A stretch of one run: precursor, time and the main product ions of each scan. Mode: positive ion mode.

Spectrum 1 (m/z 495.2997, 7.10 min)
Very strong (50-100%) | 495.296
Medium (5-20%) | 291.239 314.225 321.247 333.285 453.332
Weak (0-5%) | 204.035 249.061 283.159 351.279 455.322 493.239 493.394

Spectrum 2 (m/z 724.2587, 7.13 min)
Very strong (50-100%) | 683.231
Strong (20-50%) | 684.230 685.232
Medium (5-20%) | 333.032 359.047 399.078 415.109 667.205 668.203 669.188 686.228
Weak (0-5%) | 260.160 263.082 279.115 286.172 361.042 381.061 416.114 435.128 627.165 629.167 701.252

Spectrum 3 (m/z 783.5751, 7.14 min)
Very strong (50-100%) | 393.296 413.266
Strong (20-50%) | 301.136 394.296 414.268
Medium (5-20%) | 124.088 139.032 189.017 196.155 216.924 270.203 286.182 287.173 288.188 314.202 327.249 343.272 365.321 392.283 440.308 453.255 712.402

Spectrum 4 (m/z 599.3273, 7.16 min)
Very strong (50-100%) | 599.326
Strong (20-50%) | 260.163
Medium (5-20%) | 261.169
Weak (0-5%) | 175.061 204.992 256.131 259.116 262.175 275.139 286.177 288.178 289.196 309.126 314.201 324.200 327.110 340.267 406.296 527.240 565.328 585.279 596.398

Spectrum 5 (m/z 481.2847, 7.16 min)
Very strong (50-100%) | 481.284
Medium (5-20%) | 167.133 183.044 194.089 221.108 235.135 235.245 250.168 265.124 277.184 291.194 305.161 307.191 312.317 326.327 365.199 413.251 441.325 461.353 465.413 479.182 479.320

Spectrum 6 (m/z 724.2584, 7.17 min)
Very strong (50-100%) | 683.230 685.433
Strong (20-50%) | 684.234 685.223
Medium (5-20%) | 158.962 223.059 260.163 320.081 330.288 349.068 375.923 387.328 388.295 399.069 401.059 415.102 542.096 611.141 613.132 667.199 686.244 686.438

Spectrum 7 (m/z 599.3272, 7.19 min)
Very strong (50-100%) | 599.324
Strong (20-50%) | 260.162
Weak (0-5%) | 132.043 185.085 240.267 258.147 259.155 261.166 262.165 274.171 286.177 287.044 287.192 300.199 312.203 312.295 314.214 368.349 417.226 440.884 444.800 522.305

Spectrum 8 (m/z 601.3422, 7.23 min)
Very strong (50-100%) | 601.341
Medium (5-20%) | 599.330
Weak (0-5%) | 147.059 227.085 229.155 232.127 235.035 260.164 261.159 262.183 286.180 287.193 309.115 369.205 381.181 459.355 468.678 495.306 571.396 598.425

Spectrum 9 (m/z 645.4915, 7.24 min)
Very strong (50-100%) | 601.339 645.489
Strong (20-50%) | 602.341
Medium (5-20%) | 261.168 576.905 603.347 641.939 642.074 643.456
Weak (0-5%) | 105.075 190.967 197.075 240.949 260.180 375.317 407.197 418.333 442.236 514.381 619.331 620.362 642.432

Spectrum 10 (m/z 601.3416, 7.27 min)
Very strong (50-100%) | 601.347
Strong (20-50%) | 286.181 599.323
Medium (5-20%) | 183.140 288.196 361.240 376.233 399.313 446.968 465.250 491.272 505.281 506.296 523.312 558.425 571.424 599.472

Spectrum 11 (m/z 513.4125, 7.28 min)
Very strong (50-100%) | 513.408
Medium (5-20%) | 89.003 143.014 210.218 258.135 497.309 511.351
Weak (0-5%) | 509.465

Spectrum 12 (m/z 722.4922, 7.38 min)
Very strong (50-100%) | 685.436
Medium (5-20%) | 495.271 496.276 551.339 552.336 607.384 663.472 664.451 686.435
Weak (0-5%) | 338.964 383.141 439.208 440.203 609.396 648.345 667.490

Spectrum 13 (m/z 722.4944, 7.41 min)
Very strong (50-100%) | 685.438
Medium (5-20%) | 495.281 551.328 663.458 686.443
Weak (0-5%) | 236.136 261.145 383.139 439.201 440.209 496.273 497.276 640.466 664.135 664.457 687.927 703.445

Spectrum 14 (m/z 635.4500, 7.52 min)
Very strong (50-100%) | 635.452
Medium (5-20%) | 302.217 509.305
Weak (0-5%) | 215.094 234.112 257.070 286.180 295.189 351.325 355.242 366.088 384.173 524.331 537.239 631.444 633.400

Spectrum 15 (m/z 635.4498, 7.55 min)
Very strong (50-100%) | 635.444
Medium (5-20%) | 200.102 226.960 260.145 434.868 435.107 468.305 509.306 551.307 589.403 631.445 632.465
Weak (0-5%) | 271.157 413.342 537.417 591.370 616.368

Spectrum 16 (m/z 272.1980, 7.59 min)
Very strong (50-100%) | 270.184 272.199
Strong (20-50%) | 175.064 184.076
Medium (5-20%) | 147.074 160.086 172.069 185.076 186.052 187.059 188.071 214.098 258.196

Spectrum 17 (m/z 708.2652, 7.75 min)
Very strong (50-100%) | 667.233 669.230
Strong (20-50%) | 668.238
Medium (5-20%) | 299.027 315.054 333.054 383.084 415.112 433.114 477.160 651.208 652.203 653.197 667.742 670.230 671.214 685.244
Weak (0-5%) | 319.034 335.041 384.088 435.116 686.261

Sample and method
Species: Pseudomonas aeruginosa
Instrument: microTOF LC
Genotype: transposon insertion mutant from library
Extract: ethyl acetate/methanol
Strain: PA14
Project: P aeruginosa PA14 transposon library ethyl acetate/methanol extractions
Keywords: proteomics
